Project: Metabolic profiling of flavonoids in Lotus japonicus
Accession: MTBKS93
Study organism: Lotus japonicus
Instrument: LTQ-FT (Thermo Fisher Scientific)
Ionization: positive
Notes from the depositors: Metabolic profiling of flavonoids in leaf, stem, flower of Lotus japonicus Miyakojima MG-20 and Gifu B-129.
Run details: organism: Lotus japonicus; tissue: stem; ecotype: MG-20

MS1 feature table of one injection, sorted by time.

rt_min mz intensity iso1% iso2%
55.59 309.9979 8.2e3 - -
55.63 408.4942 2.5e4 26 -
55.63 407.4953 2.4e4 - -
55.63 405.2145 2.1e4 - -
55.63 405.7104 1.6e4 - -
55.63 270.3092 1.2e4 - -
55.63 270.1400 8.3e3 36 -
55.66 459.9665 1.4e4 - -
55.66 203.0962 1.3e4 33 -
55.66 271.6679 7.9e3 - -
55.76 818.9633 1.1e4 - -
55.76 609.2586 7.7e3 - -
55.87 304.6433 3.0e4 - -
55.87 405.7124 1.6e4 - -
55.87 406.4989 8.1e3 - -
55.90 270.3086 7.5e3 - -
55.96 405.4657 1.6e4 - -
56.07 270.1382 9.5e3 - -
56.15 407.5023 1.0e4 - -
56.20 304.6437 2.2e4 63 -
56.20 203.0959 1.4e4 29 -
56.20 409.4944 1.1e4 - -
56.20 270.3091 1.1e4 - -
56.20 406.4970 8.6e3 27 -
56.20 272.3321 7.5e3 - -
56.20 271.6664 7.4e3 - -
56.20 270.3067 7.3e3 - -
56.23 407.4954 2.3e4 - -
56.23 610.2707 1.3e4 - -
56.23 203.0948 9.9e3 - -
56.23 270.1393 9.2e3 48 -
56.43 305.1436 1.3e4 - -
56.43 406.4982 8.7e3 - -
56.43 203.0942 8.4e3 51 -
56.43 309.9980 8.0e3 21 -
56.46 270.3097 1.1e4 - -
56.46 271.6672 7.5e3 28 -
56.50 308.0009 9.1e3 - -
56.52 270.1421 1.4e4 38 -
56.52 409.4947 1.2e4 30 -
56.93 308.0017 7.8e3 - -
